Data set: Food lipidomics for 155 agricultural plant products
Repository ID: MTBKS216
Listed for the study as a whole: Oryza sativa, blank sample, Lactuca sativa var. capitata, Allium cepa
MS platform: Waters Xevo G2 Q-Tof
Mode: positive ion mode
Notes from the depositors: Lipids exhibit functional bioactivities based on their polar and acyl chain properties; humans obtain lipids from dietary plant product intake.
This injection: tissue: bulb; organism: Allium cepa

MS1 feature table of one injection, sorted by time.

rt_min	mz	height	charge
1.10	187.129	4.0e2	-
1.10	389.990	3.2e2	-
1.10	129.103	3.0e2	-
1.11	115.057	7.0e2	-
1.11	188.949	6.7e2	-
1.11	300.969	4.9e2	-
1.11	390.980	5.3e2	-
1.11	339.016	4.5e2	-
1.11	188.961	3.6e2	-
1.11	434.959	3.4e2	-
1.11	446.959	3.0e2	-
1.12	268.999	7.8e2	-
1.12	163.026	5.8e2	-
1.12	452.915	4.0e2	-
1.12	330.939	3.5e2	-
1.13	175.075	3.9e2	-
1.13	171.081	3.5e2	-
1.13	429.019	3.5e2	-
1.13	190.950	4.0e2	-
1.14	496.900	4.8e2	-
1.14	208.957	4.7e2	-
1.14	115.078	3.3e2	-
1.14	389.983	2.9e2	-
1.14	389.994	4.2e2	-
1.15	268.988	5.6e2	-
1.15	170.134	3.9e2	-
1.15	410.967	5.4e2	-
1.15	454.917	4.9e2	-
1.15	163.023	4.6e2	-
1.15	504.937	3.5e2	-
1.15	182.983	3.1e2	-
1.16	374.917	4.8e2	-
1.16	390.982	4.4e2	-
1.16	171.086	3.0e2	-
1.16	478.998	2.8e2	-
1.16	269.012	2.8e2	-
1.16	376.913	6.6e2	-
1.16	268.994	5.9e2	-
1.16	104.982	3.1e2	-
1.16	404.984	2.9e2	-
1.16	460.972	2.8e2	-
1.17	201.039	5.9e2	-
1.17	551.005	3.6e2	-
1.17	432.958	3.7e2	-
1.17	268.007	3.2e2	-
1.18	339.003	8.1e2	-
1.18	149.929	7.1e2	-
1.18	316.321	5.2e2	-
1.18	390.986	3.5e2	-
1.18	233.008	3.2e2	-
1.19	171.148	4.2e2	-
1.19	397.056	3.5e2	-
1.19	161.015	4.9e2	-
1.20	161.007	4.5e2	-
1.20	131.052	8.4e2	-
1.20	155.974	5.1e2	-
1.20	258.941	2.8e2	-
1.21	304.281	6.1e2	-
1.21	203.057	5.3e2	-
1.21	248.991	4.9e2	-
1.21	146.978	3.5e2	-
1.21	268.999	3.5e2	-
1.21	205.060	2.9e2	-
1.21	330.947	2.8e2	-
1.21	504.947	3.3e2	-
1.22	200.200	2.8e2	-
1.22	420.954	4.0e2	-
1.23	144.984	7.0e2	-
1.23	201.033	5.2e2	-
1.23	145.008	4.9e2	-
1.23	170.133	4.5e2	-
1.23	494.962	3.5e2	-
1.23	147.031	2.8e2	-
1.23	118.085	4.9e2	-
1.24	432.962	4.1e2	-
1.24	339.007	3.2e2	-
1.25	267.173	6.0e2	-
1.25	118.089	3.2e2	-
1.25	144.981	5.7e2	-
1.25	197.003	4.3e2	-
1.25	176.983	4.2e2	-
1.25	300.958	2.8e2	-
1.26	147.028	4.9e2	-
1.26	296.257	3.1e2	-
1.26	144.977	3.0e2	-
1.26	171.144	4.3e2	-
1.26	241.202	3.8e2	-
1.26	551.010	3.3e2	-
1.27	149.931	8.6e2	-
1.27	536.922	4.7e2	-
1.27	235.024	4.0e2	-
1.27	187.134	5.4e2	-
1.27	161.010	5.4e2	-
1.27	210.971	4.9e2	-
1.27	171.085	4.0e2	-
1.27	146.981	3.6e2	-
1.28	209.079	5.0e2	-
1.28	191.072	4.7e2	-
1.28	182.986	3.3e2	-
1.28	304.289	3.1e2	-
